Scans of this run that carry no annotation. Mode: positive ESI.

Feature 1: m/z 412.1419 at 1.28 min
213.124: 1000 | 70.064: 273 | 375.144: 256 | 412.142: 131 | 219.110: 125 | 116.071: 120 | 72.080: 110 | 214.128: 109 | 376.143: 99 | 377.143: 69 | 171.151: 61 | 183.150: 54 | 197.130: 49 | 86.097: 41

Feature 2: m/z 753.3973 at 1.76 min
753.399: 1000 | 105.102: 115 | 86.059: 113 | 263.173: 107 | 481.226: 104 | 131.082: 103 | 350.204: 78 | 88.075: 74 | 113.071: 61 | 359.122: 47 | 377.131: 47 | 244.095: 42 | 332.193: 42 | 245.161: 41 | 114.055: 40 | 70.064: 36 | 219.064: 31

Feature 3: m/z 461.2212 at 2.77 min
251.082: 1000 | 229.154: 321 | 252.085: 113 | 70.065: 103 | 110.071: 95 | 167.081: 58 | 86.096: 51 | 157.097: 50 | 233.125: 49

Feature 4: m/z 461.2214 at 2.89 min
251.083: 1000 | 229.155: 232 | 70.064: 113 | 252.086: 113 | 110.071: 82 | 157.098: 56 | 233.127: 54 | 86.096: 44 | 183.150: 41

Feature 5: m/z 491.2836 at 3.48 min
229.155: 1000 | 70.064: 252 | 136.076: 215 | 369.206: 172 | 230.158: 119 | 245.129: 99 | 279.135: 71 | 263.140: 68 | 369.708: 66 | 235.144: 54 | 72.080: 49 | 489.271: 44 | 86.060: 44 | 388.180: 44

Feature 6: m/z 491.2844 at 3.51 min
229.155: 1000 | 70.065: 271 | 136.076: 240 | 369.206: 197 | 230.158: 122 | 245.129: 114 | 279.134: 77 | 369.709: 64 | 263.140: 63 | 72.080: 50 | 235.144: 49 | 86.059: 44

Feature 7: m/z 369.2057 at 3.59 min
369.205: 1000 | 360.199: 534 | 86.059: 352 | 298.155: 312 | 131.081: 311 | 360.700: 199 | 72.080: 192 | 114.054: 182 | 113.070: 161 | 97.101: 139 | 125.096: 106 | 89.107: 105 | 70.064: 100 | 83.085: 85 | 191.066: 84 | 289.150: 81 | 247.176: 77 | 334.208: 68 | 282.146: 58 | 361.202: 46 | 146.044: 35 | 255.169: 35 | 219.061: 35 | 273.180: 34 | 201.050: 33 | 200.102: 31 | 244.093: 28 | 281.138: 28 | 173.055: 26 | 158.117: 25 | 107.085: 25 | 229.165: 23 | 351.194: 22 | 68.049: 22

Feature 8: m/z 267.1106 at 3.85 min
267.110: 1000 | 86.095: 108 | 110.071: 97 | 70.064: 66 | 120.081: 61 | 84.080: 60 | 256.115: 55

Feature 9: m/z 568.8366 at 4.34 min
230.114: 1000 | 568.836: 311 | 70.064: 256 | 226.119: 206 | 229.156: 191 | 244.130: 133 | 231.117: 110 | 339.203: 94 | 468.246: 91 | 86.096: 81 | 213.088: 80 | 129.102: 75 | 491.288: 49 | 133.061: 47 | 228.171: 41

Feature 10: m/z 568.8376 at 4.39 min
230.114: 1000 | 568.835: 303 | 70.064: 206 | 226.119: 177 | 231.117: 100 | 213.087: 99 | 468.248: 96 | 129.102: 96 | 339.203: 75 | 86.097: 68 | 133.061: 50 | 228.171: 46

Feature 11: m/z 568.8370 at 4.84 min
230.114: 1000 | 568.838: 280 | 70.065: 172 | 226.119: 164 | 231.117: 120 | 468.246: 101 | 213.087: 86 | 339.204: 82 | 129.102: 77 | 86.096: 46 | 133.061: 43 | 228.172: 43

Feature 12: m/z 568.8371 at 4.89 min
230.114: 1000 | 568.837: 301 | 70.064: 212 | 226.119: 208 | 468.247: 121 | 231.118: 116 | 213.088: 93 | 339.203: 81 | 129.102: 78 | 229.155: 55 | 133.061: 51 | 86.096: 49 | 228.172: 47

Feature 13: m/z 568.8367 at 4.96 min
230.114: 1000 | 568.837: 489 | 226.119: 178 | 70.065: 167 | 468.246: 152 | 231.117: 110 | 339.203: 107 | 213.087: 90 | 129.102: 60 | 133.061: 45 | 228.171: 44 | 329.182: 42 | 469.249: 40

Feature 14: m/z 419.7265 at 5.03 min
230.114: 1000 | 70.065: 440 | 155.082: 243 | 217.134: 156 | 365.219: 147 | 183.150: 122 | 231.117: 100 | 245.129: 94 | 213.087: 86 | 337.224: 81 | 127.087: 49 | 252.135: 46 | 133.061: 43 | 120.081: 40

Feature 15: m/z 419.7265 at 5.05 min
230.115: 1000 | 70.065: 475 | 155.082: 241 | 217.135: 168 | 365.220: 154 | 183.150: 128 | 231.118: 109 | 245.130: 104 | 213.088: 93 | 337.225: 84 | 252.136: 51 | 127.087: 49 | 133.061: 47

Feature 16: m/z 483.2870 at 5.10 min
215.140: 1000 | 70.065: 360 | 86.096: 138 | 211.144: 127 | 216.143: 124 | 183.150: 121 | 474.282: 97 | 316.189: 78 | 483.286: 77 | 308.199: 67 | 474.780: 57 | 84.045: 45

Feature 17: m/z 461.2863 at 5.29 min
110.071: 1000 | 251.150: 572 | 461.287: 502 | 223.156: 387 | 178.134: 258 | 433.294: 77 | 252.154: 74 | 138.067: 57 | 70.064: 55 | 111.074: 53 | 86.096: 50 | 224.158: 44 | 183.149: 43 | 206.129: 43

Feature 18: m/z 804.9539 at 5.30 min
229.155: 1000 | 530.297: 816 | 531.301: 226 | 155.082: 156 | 230.159: 125 | 302.151: 87 | 376.224: 66 | 532.305: 53 | 127.087: 46

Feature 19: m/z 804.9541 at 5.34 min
229.155: 1000 | 530.299: 817 | 531.301: 258 | 155.082: 162 | 230.159: 136 | 302.151: 91 | 376.225: 70 | 308.199: 44 | 638.354: 42 | 70.065: 41

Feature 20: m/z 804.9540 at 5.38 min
229.156: 1000 | 530.299: 915 | 531.302: 270 | 155.082: 154 | 230.160: 125 | 302.152: 100 | 376.224: 88 | 532.306: 50 | 127.087: 48 | 638.355: 41

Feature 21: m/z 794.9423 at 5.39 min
229.156: 1000 | 530.299: 681 | 531.302: 213 | 155.082: 136 | 230.159: 135 | 302.152: 105 | 376.226: 70

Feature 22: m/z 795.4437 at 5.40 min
229.156: 1000 | 530.299: 666 | 531.303: 225 | 155.082: 128 | 230.159: 126 | 302.152: 80 | 376.225: 72

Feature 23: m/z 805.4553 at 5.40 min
229.156: 1000 | 530.299: 760 | 531.303: 247 | 155.082: 151 | 230.159: 131 | 302.152: 109 | 376.225: 65 | 532.308: 48 | 127.087: 43 | 552.282: 41

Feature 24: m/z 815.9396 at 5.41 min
229.156: 1000 | 530.299: 774 | 531.303: 249 | 155.082: 152 | 230.159: 115 | 594.328: 109 | 302.151: 94 | 365.221: 90 | 376.224: 75 | 337.225: 61 | 230.116: 53 | 245.129: 44 | 532.306: 44 | 127.087: 43 | 595.328: 42

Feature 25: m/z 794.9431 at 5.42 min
229.155: 1000 | 530.298: 685 | 531.301: 216 | 230.159: 130 | 155.082: 121 | 302.151: 95 | 376.225: 71 | 532.304: 43

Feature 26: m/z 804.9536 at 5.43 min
229.156: 1000 | 530.299: 814 | 531.302: 252 | 155.082: 148 | 230.159: 136 | 302.151: 88 | 376.224: 70 | 532.304: 50 | 552.281: 49

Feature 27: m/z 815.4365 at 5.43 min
229.155: 1000 | 530.299: 759 | 531.302: 251 | 155.082: 144 | 230.160: 123 | 594.327: 114 | 365.220: 95 | 302.151: 94 | 376.225: 71 | 337.225: 63 | 230.115: 57 | 70.065: 49 | 245.130: 46 | 532.303: 41

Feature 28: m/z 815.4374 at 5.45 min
229.156: 1000 | 530.299: 839 | 531.303: 271 | 155.082: 148 | 230.158: 144 | 594.326: 127 | 365.219: 123 | 302.151: 105 | 376.225: 78 | 230.115: 60 | 337.224: 58 | 595.330: 53 | 245.128: 51 | 532.304: 48 | 399.204: 45 | 70.065: 43

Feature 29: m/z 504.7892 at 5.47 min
230.114: 1000 | 70.064: 209 | 226.119: 161 | 231.117: 119 | 213.087: 98 | 339.203: 73 | 468.246: 53 | 197.129: 53 | 325.187: 51 | 101.071: 49 | 72.080: 48 | 133.061: 48 | 504.790: 41

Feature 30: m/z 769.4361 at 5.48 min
229.155: 1000 | 530.298: 775 | 531.301: 269 | 155.082: 165 | 230.159: 144 | 302.150: 95 | 376.223: 74 | 680.397: 66 | 244.131: 64 | 532.303: 63 | 567.313: 62 | 230.115: 61 | 127.087: 56 | 226.119: 56 | 766.491: 56 | 468.247: 55 | 70.065: 49 | 339.204: 45 | 120.081: 44 | 245.131: 42

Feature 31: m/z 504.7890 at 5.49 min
230.113: 1000 | 70.064: 248 | 226.118: 160 | 231.117: 113 | 213.087: 87 | 339.203: 63 | 468.246: 50 | 504.788: 49 | 197.128: 47 | 72.080: 43 | 325.187: 42 | 133.060: 42 | 101.071: 40

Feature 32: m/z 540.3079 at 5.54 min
215.139: 1000 | 200.140: 322 | 70.064: 307 | 228.135: 172 | 86.096: 155 | 216.142: 120 | 328.222: 92 | 185.165: 90 | 427.255: 83 | 213.160: 83 | 316.187: 77 | 540.304: 76 | 229.155: 73 | 211.145: 65 | 308.197: 60 | 169.134: 53 | 141.103: 52 | 244.129: 52 | 426.746: 51 | 155.118: 47 | 183.149: 45

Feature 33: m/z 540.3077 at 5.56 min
215.140: 1000 | 70.065: 291 | 200.140: 250 | 86.096: 173 | 228.135: 138 | 216.143: 122 | 185.166: 122 | 213.161: 115 | 427.257: 105 | 244.132: 99 | 328.224: 86 | 540.305: 82 | 217.136: 81 | 316.188: 80 | 211.145: 68 | 229.155: 67 | 308.197: 65 | 169.135: 61 | 226.119: 56 | 183.152: 51 | 426.747: 50 | 155.118: 50 | 201.125: 48 | 167.082: 44 | 116.071: 42

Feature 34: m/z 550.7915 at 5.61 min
230.115: 1000 | 70.065: 298 | 136.076: 180 | 337.226: 154 | 263.140: 136 | 235.145: 130 | 183.150: 129 | 217.135: 129 | 231.118: 121 | 155.082: 116 | 245.129: 110 | 419.728: 90 | 550.794: 89 | 252.135: 82 | 213.088: 81 | 365.220: 67 | 116.071: 61 | 133.061: 51 | 110.071: 49 | 439.198: 45 | 420.231: 44 | 507.264: 41 | 86.097: 41

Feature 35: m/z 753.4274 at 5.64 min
344.182: 1000 | 215.139: 225 | 227.104: 209 | 753.435: 172 | 217.134: 158 | 588.303: 154 | 245.129: 133 | 653.364: 125 | 268.167: 125 | 70.065: 99 | 360.193: 82 | 340.163: 70 | 751.381: 60 | 326.172: 53 | 229.155: 51 | 491.251: 49 | 387.241: 48 | 199.108: 47 | 316.170: 46 | 654.366: 46 | 453.246: 46 | 316.187: 43

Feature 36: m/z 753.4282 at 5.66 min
344.182: 1000 | 215.139: 512 | 753.435: 323 | 653.359: 276 | 227.103: 265 | 217.134: 166 | 360.192: 166 | 245.128: 165 | 70.064: 149 | 588.304: 138 | 340.161: 130 | 229.155: 116 | 654.364: 103 | 268.165: 97 | 751.369: 88 | 226.119: 86 | 453.246: 83 | 316.185: 76 | 326.207: 66 | 199.107: 59 | 216.142: 57 | 244.128: 57 | 230.114: 53 | 263.139: 49 | 296.197: 48 | 491.253: 47 | 326.172: 43 | 530.299: 43 | 751.875: 42

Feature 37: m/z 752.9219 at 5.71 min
215.140: 1000 | 653.362: 581 | 752.922: 521 | 229.155: 265 | 340.162: 250 | 360.193: 249 | 226.120: 209 | 751.374: 197 | 654.364: 189 | 453.244: 171 | 70.064: 168 | 216.142: 121 | 230.113: 119 | 316.188: 107 | 344.182: 106 | 326.209: 91 | 638.348: 90 | 296.196: 82 | 263.140: 76 | 173.130: 71 | 425.254: 69 | 530.298: 66 | 169.133: 65 | 244.131: 63 | 217.137: 60 | 341.167: 58 | 245.131: 57 | 395.265: 55 | 750.412: 55 | 183.150: 54 | 211.145: 54 | 655.368: 53 | 197.129: 53 | 367.234: 53 | 227.104: 52 | 545.293: 49

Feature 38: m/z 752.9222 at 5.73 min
215.139: 1000 | 653.362: 505 | 752.922: 474 | 340.163: 312 | 360.192: 248 | 226.119: 215 | 229.156: 211 | 453.247: 209 | 654.365: 175 | 751.381: 170 | 70.065: 166 | 316.189: 134 | 216.142: 112 | 230.114: 92 | 263.139: 88 | 638.352: 79 | 244.129: 76 | 296.199: 71 | 341.167: 70 | 326.209: 70 | 344.183: 70 | 545.296: 63 | 197.129: 61 | 308.197: 59 | 173.130: 56 | 211.145: 55 | 530.299: 52 | 169.134: 50 | 409.246: 50 | 357.189: 49 | 425.252: 48 | 620.340: 43 | 120.081: 41 | 183.151: 40 | 86.097: 40

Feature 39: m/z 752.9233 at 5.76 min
215.140: 1000 | 653.363: 540 | 752.924: 503 | 340.162: 308 | 654.366: 231 | 226.120: 202 | 453.247: 189 | 360.194: 181 | 70.065: 173 | 316.188: 156 | 216.143: 112 | 638.353: 100 | 751.390: 97 | 230.114: 88 | 229.155: 83 | 425.254: 74 | 341.166: 72 | 750.404: 66 | 173.129: 63 | 211.145: 63 | 296.198: 56 | 454.251: 56 | 540.278: 51 | 326.210: 51 | 655.366: 50 | 263.143: 50 | 409.248: 47 | 312.169: 47 | 275.199: 47 | 344.184: 45 | 308.200: 44 | 244.130: 44 | 750.904: 43 | 426.240: 43 | 101.071: 43 | 522.268: 42

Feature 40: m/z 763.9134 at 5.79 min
763.911: 1000 | 215.139: 359 | 357.214: 291 | 226.119: 200 | 173.128: 151 | 340.162: 148 | 70.065: 124 | 230.113: 116 | 244.130: 75 | 261.125: 75 | 229.154: 74 | 453.246: 65 | 310.213: 60 | 197.128: 57 | 316.186: 55 | 211.144: 52 | 198.125: 51 | 752.922: 51 | 201.123: 50 | 233.129: 50 | 326.209: 49 | 664.356: 45 | 376.187: 43 | 169.134: 42 | 393.749: 42 | 116.070: 41 | 358.214: 41 | 653.358: 40 | 425.255: 39 | 216.140: 39 | 553.334: 36 | 302.150: 35 | 276.135: 34 | 394.250: 34 | 275.198: 32 | 663.854: 30

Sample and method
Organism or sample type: Burkholderia
Instrument: impact
Time: 24 h
Strain: Burkholderia dolosa AU1058
Medium: LB
Extract: solid-phase extraction
Dataset: Burkholderia trimethoprim LB
Keywords: Burkholderia, Trimethoprim
